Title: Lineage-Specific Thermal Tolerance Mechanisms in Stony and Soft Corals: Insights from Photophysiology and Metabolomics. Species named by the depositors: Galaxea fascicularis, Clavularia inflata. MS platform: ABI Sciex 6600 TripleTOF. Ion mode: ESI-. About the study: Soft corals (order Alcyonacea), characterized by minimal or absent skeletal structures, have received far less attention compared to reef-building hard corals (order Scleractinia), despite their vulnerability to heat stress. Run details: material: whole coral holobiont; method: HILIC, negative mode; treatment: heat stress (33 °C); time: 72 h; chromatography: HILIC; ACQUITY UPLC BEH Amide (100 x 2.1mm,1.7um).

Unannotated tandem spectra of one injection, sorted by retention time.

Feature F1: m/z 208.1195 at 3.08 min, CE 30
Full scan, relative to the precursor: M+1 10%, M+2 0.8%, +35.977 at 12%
m/z 92.0532=100.0, 41.9988=75.0, 100.0365=69.5, 52.0171=50.1, 59.0143=35.6, 41.0138=14.8

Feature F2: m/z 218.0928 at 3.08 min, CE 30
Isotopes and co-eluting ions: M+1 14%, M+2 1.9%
m/z 60.0194=100.0, 40.0184=91.8, 59.0144=70.2, 52.0164=66.0, 59.0224=24.8

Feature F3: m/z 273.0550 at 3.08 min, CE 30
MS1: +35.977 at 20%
m/z 138.0571=100.0, 122.0604=24.5, 150.0569=23.9, 200.0554=19.3, 156.0662=19.2, 168.0656=18.4, 120.0434=16.2, 126.0542=8.9, 94.0635=7.7, 71.0155=7.7, 108.0406=7.1, 124.0472=6.3, 81.0192=6.1, 107.0386=5.9, 132.0422=5.2, 80.0501=5.1, 106.0666=4.7, 104.0486=4.6, 122.0733=3.8, 109.0157=3.6, 97.0305=3.4, 96.0448=3.3

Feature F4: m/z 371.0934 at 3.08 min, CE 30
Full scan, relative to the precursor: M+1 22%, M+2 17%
m/z 208.1207=100.0, 138.0553=70.7, 168.0669=56.9, 155.0923=31.6, 120.0466=21.4, 41.9982=18.3, 150.0552=15.6, 216.9999=14.4, 229.0089=13.3, 260.1440=12.6, 110.0612=12.3, 122.0593=11.9, 112.0897=10.3, 98.0214=9.7, 81.0242=8.8, 41.0156=8.8, 59.0170=7.5, 148.0042=7.1, 105.0437=6.0, 132.0486=4.5, 126.0330=4.4, 124.0401=4.3

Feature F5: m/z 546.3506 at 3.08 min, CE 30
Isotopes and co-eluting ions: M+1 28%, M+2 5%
m/z 494.3618=100.0, 496.3664=13.2

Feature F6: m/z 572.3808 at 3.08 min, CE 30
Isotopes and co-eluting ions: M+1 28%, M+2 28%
m/z 522.3893=100.0, 520.3749=17.1

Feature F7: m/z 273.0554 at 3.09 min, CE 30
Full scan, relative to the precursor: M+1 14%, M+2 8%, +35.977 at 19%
m/z 138.0568=100.0, 122.0607=17.0, 150.0561=16.2, 168.0666=10.5, 200.0581=9.9, 71.0144=9.0, 94.0646=6.8, 120.0454=6.0, 96.0399=5.0, 110.0600=5.0, 156.0656=4.6, 132.0427=3.8, 70.0299=3.7, 93.0348=3.5, 99.0462=3.3, 154.0542=2.7, 94.0310=2.1

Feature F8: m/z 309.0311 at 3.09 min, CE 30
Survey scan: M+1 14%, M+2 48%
m/z 138.0561=100.0, 168.0663=97.7, 200.0551=19.3, 150.0561=17.6, 202.0554=12.4, 122.0603=5.3, 120.0450=4.5, 98.0256=3.3, 156.0664=2.5

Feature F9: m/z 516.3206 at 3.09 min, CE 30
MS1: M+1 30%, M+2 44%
m/z 466.3304=100.0

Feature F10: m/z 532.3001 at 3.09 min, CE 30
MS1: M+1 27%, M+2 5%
m/z 480.3110=100.0, 255.2326=60.5, 482.3145=10.6, 224.0679=3.0, 257.2380=2.3

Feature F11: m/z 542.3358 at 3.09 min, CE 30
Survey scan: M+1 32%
m/z 492.3437=100.0, 468.3336=10.1

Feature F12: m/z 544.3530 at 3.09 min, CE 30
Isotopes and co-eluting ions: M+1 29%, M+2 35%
m/z 494.3615=100.0, 492.3461=3.1

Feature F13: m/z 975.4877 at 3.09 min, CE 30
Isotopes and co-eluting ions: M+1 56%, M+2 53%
m/z 975.4905=100.0, 494.3615=13.0, 480.3104=10.8, 939.5072=3.2, 881.4650=2.1, 921.5186=2.0, 466.3255=1.2, 921.4810=0.8, 881.4935=0.5

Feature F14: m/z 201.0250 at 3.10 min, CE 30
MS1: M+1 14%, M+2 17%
m/z 59.0140=100.0

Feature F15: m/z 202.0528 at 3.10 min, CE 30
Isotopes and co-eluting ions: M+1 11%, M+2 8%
m/z 59.0134=100.0, 60.0170=4.8, 72.9938=2.1

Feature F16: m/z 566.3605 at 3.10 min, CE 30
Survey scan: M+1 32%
m/z 492.3428=100.0, 480.3076=73.9, 255.2318=32.0, 71.0137=6.7

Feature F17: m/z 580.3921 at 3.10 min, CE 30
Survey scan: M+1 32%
m/z 494.3611=100.0, 71.0136=5.8, 506.3210=2.1

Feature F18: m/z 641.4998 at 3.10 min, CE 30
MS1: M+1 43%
m/z 641.5037=100.0, 124.0164=1.1, 494.3581=1.1

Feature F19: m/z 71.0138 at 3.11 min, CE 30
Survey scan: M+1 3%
m/z 41.0044=100.0, 71.0157=77.4, 40.0063=11.6

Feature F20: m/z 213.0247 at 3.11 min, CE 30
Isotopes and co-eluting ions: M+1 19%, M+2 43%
m/z 71.0140=100.0, 59.0146=27.3, 169.0326=2.6, 134.9215=2.3

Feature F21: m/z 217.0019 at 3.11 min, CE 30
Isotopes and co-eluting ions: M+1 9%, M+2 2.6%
m/z 59.0138=100.0, 156.9812=11.2, 112.9921=2.2

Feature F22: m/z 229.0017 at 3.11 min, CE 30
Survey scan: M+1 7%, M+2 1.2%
m/z 71.0147=100.0, 156.9835=26.2, 168.9819=21.8, 59.0138=19.8, 159.0019=8.8, 185.0125=7.6, 130.0854=6.4, 98.0596=5.5, 124.9883=4.7, 185.1672=3.8, 112.9888=3.0

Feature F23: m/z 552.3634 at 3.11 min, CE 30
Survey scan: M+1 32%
m/z 466.3294=100.0, 71.0139=6.6, 478.2927=4.4, 253.2164=2.9

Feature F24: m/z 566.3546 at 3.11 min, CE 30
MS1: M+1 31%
m/z 492.3454=100.0, 480.3091=64.9, 255.2318=29.0, 71.0138=6.5

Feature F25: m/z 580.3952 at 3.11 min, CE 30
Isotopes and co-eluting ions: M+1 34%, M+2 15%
m/z 494.3622=100.0, 71.0140=6.5

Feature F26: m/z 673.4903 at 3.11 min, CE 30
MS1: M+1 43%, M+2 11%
m/z 673.4905=100.0, 494.3604=2.6, 140.0131=1.8, 671.3370=0.7

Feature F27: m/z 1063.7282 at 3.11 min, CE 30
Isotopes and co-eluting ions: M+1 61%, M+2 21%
m/z 554.3451=100.0, 568.3989=60.5, 480.3071=26.0, 494.3651=18.6, 1063.7438=12.0, 989.6915=9.9, 673.4915=4.2, 554.4626=2.6

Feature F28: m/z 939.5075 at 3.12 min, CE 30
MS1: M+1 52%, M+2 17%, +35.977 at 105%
m/z 921.5043=100.0, 881.4730=86.9, 939.5140=63.0, 903.4849=10.6, 615.3034=3.8, 641.3178=3.5, 863.4800=2.8, 863.4427=2.6

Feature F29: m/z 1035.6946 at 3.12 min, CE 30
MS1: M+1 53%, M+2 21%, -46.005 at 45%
m/z 554.3461=100.0, 540.3662=58.7, 480.3099=29.6, 466.3310=14.8, 961.6520=9.9, 1035.7090=6.6, 921.5001=4.2, 881.4608=3.5, 939.5106=2.7

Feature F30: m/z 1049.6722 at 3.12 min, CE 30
m/z 568.3949=100.0, 554.3464=97.8, 540.3691=81.5, 466.3295=24.4, 480.3081=22.5, 494.3551=21.5, 975.7208=9.0, 975.6484=5.2, 553.3680=3.3, 566.3792=2.6, 567.3738=2.4

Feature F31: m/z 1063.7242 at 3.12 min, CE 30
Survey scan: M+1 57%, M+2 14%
m/z 554.3470=100.0, 568.3992=62.6, 480.3045=22.7, 494.3597=12.0, 1063.7401=11.1, 989.6636=3.6, 989.7169=3.0, 989.6901=2.8, 540.3696=2.3, 554.3933=2.1, 467.3393=2.0, 566.3871=2.0

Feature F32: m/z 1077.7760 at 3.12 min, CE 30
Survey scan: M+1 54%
m/z 568.3972=100.0, 494.3637=21.1, 1003.7350=8.8, 1077.7711=4.8, 568.4449=2.2

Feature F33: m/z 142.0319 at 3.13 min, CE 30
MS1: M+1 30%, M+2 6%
m/z 60.0190=100.0, 59.0143=39.7

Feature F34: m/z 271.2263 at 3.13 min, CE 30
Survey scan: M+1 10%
m/z 271.2280=100.0

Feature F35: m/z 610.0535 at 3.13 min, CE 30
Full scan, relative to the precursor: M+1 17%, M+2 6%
m/z 502.0138=100.0, 428.0152=71.8, 471.9909=50.3, 300.9658=47.3, 550.3150=46.5, 504.0246=37.1, 504.0445=37.1, 534.0542=34.4, 546.0002=30.9, 578.0148=23.8, 502.0343=18.5, 458.0184=17.7, 472.0087=14.4, 466.3266=14.3, 458.0368=12.4, 565.0103=11.8, 550.2808=11.6, 300.9766=11.5, 428.0008=10.3, 180.0625=8.9, 546.0474=7.7, 489.0239=7.3

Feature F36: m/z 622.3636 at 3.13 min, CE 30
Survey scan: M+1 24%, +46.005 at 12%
m/z 141.0162=100.0, 562.2996=95.4, 548.3109=32.0, 466.3350=8.7, 503.2707=8.6, 477.2445=7.0, 296.0323=5.1, 59.0143=4.4, 492.3282=3.8, 278.0160=3.6, 586.3018=3.1, 562.3350=3.0, 480.3074=2.8, 466.3223=2.8, 562.2495=2.0

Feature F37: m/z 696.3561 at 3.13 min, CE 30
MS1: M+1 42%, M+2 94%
m/z 201.0220=100.0, 562.2939=33.2, 660.3804=16.2, 517.2455=13.9, 562.3131=7.5, 466.3175=4.9, 491.2266=4.0, 517.2288=3.1, 217.0072=2.7

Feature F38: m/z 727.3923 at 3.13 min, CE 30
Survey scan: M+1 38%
m/z 466.3286=100.0, 202.0535=50.1, 168.0648=45.2, 246.0424=30.5, 727.4000=18.8, 480.2983=15.7, 216.9981=12.3, 138.0529=8.9, 217.0062=7.3, 120.0451=6.1, 142.0315=5.0, 480.3328=2.6, 283.2595=2.0

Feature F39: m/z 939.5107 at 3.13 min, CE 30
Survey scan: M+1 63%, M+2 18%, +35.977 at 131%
m/z 921.5061=100.0, 881.4702=80.9, 939.5077=71.1, 903.4874=10.6, 863.4577=4.4, 641.3259=3.2, 641.2996=2.7, 707.3702=2.4, 921.6121=2.2

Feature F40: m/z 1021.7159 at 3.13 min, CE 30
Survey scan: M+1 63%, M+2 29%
m/z 540.3645=100.0, 466.3289=34.9, 947.6572=2.8, 1021.7106=2.0

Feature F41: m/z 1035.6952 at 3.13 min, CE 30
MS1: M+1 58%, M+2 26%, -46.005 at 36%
m/z 554.3452=100.0, 540.3644=68.5, 480.3046=29.9, 466.3285=19.3, 1035.6917=8.7, 961.6661=7.0, 540.3971=2.6

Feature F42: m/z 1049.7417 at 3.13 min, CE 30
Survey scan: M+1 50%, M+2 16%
m/z 568.3966=100.0, 540.3644=72.8, 494.3590=19.0, 554.3478=17.4, 466.3249=14.8, 480.3133=10.8, 1049.7462=8.1, 975.7338=7.9, 975.6987=2.4, 493.3497=2.3

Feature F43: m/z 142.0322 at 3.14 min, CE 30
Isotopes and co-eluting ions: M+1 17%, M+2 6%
m/z 66.0035=100.0, 59.0136=73.5, 60.0182=26.5

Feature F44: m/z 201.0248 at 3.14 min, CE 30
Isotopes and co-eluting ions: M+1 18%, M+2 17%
m/z 59.0143=100.0

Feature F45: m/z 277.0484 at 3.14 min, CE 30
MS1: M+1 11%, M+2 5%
m/z 250.0373=100.0, 120.9963=86.0, 232.0277=33.1, 79.9570=12.4, 190.0193=9.4, 80.9643=8.7, 202.0178=8.5, 94.0304=6.8, 220.0259=5.7, 164.0017=5.6, 136.9899=5.5, 71.0164=2.8, 250.0931=2.8, 192.0225=2.2

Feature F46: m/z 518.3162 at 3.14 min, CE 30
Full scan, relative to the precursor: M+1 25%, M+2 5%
m/z 466.3275=100.0, 468.3335=6.8, 377.2453=2.1

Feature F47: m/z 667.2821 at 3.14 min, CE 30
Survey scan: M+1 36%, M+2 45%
m/z 587.2829=100.0, 631.3046=14.3, 640.3688=6.1, 667.2770=2.2

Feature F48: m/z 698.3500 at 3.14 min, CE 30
m/z 217.0020=100.0, 564.2906=2.6

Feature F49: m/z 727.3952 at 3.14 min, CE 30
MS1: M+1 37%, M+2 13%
m/z 466.3304=100.0, 168.0661=56.2, 202.0523=53.8, 246.0434=49.0, 727.3910=16.2, 480.3041=9.5, 138.0546=6.9, 142.0326=3.3, 218.0110=2.5, 216.9957=2.2

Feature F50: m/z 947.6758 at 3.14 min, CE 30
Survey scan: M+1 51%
m/z 466.3282=100.0, 947.6786=29.7, 480.3056=4.4

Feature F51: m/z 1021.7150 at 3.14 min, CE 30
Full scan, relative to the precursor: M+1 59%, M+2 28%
m/z 540.3650=100.0, 466.3283=37.0, 947.6863=4.0

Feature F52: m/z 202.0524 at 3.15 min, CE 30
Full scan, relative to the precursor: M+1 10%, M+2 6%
m/z 59.0145=100.0, 60.0185=5.0, 108.0433=2.6, 74.0048=2.2

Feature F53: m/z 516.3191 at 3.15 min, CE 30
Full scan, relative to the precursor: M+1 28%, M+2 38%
m/z 466.3302=100.0

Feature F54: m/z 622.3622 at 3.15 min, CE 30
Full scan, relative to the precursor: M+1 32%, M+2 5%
m/z 141.0168=100.0, 562.2959=48.8, 548.3134=41.6, 466.3286=26.2, 503.2651=8.4, 503.2470=7.5, 59.0132=7.5, 502.2701=4.5, 477.2415=4.1, 562.3401=2.9, 521.2548=2.8, 178.9410=2.7

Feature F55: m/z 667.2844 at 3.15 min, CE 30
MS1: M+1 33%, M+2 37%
m/z 587.2852=100.0, 631.3109=10.6, 667.2834=3.9, 640.3687=3.3

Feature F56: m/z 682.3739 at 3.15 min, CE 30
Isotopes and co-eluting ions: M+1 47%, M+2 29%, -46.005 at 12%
m/z 201.0249=100.0, 548.3149=10.5, 503.2629=2.3

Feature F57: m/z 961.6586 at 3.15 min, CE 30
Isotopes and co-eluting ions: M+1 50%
m/z 480.3080=100.0, 961.6555=19.6, 466.3225=2.2

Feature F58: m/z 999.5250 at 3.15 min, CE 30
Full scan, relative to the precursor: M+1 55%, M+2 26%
m/z 939.5106=100.0, 921.5029=65.8, 881.4725=37.5, 518.3090=9.8, 903.4886=6.0

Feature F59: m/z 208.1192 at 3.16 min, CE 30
m/z 41.9999=100.0, 112.0935=46.7

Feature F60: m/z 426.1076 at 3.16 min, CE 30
m/z 168.0661=100.0, 138.0551=56.2, 202.0519=23.8, 142.0329=11.8, 120.0451=9.2, 200.0564=5.3, 246.0434=3.4, 150.0527=2.3, 140.0714=2.2

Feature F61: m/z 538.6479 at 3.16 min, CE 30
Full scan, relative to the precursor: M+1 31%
m/z 464.3173=100.0, 466.3376=3.4, 375.2335=2.3

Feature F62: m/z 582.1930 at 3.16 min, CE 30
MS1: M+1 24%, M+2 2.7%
m/z 156.0652=100.0, 508.3355=21.6, 508.3687=8.6, 283.2542=7.7, 390.1272=4.5, 464.2987=3.3, 119.0352=3.1, 124.0403=2.6, 390.1156=2.3

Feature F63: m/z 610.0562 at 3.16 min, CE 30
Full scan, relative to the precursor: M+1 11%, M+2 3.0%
m/z 502.0139=100.0, 550.3153=58.6, 546.0035=57.2, 458.0225=56.7, 504.0296=42.4, 460.0388=35.0, 428.0142=22.2, 472.0102=19.9, 300.9720=19.5, 535.0106=11.8, 534.0516=11.8, 550.2311=10.8, 534.0352=9.4, 530.2110=9.4, 256.9829=8.2, 578.0370=7.4, 471.9902=6.6, 440.0189=6.4, 300.9918=5.3, 255.9772=4.9, 550.2662=4.8, 550.3459=3.6
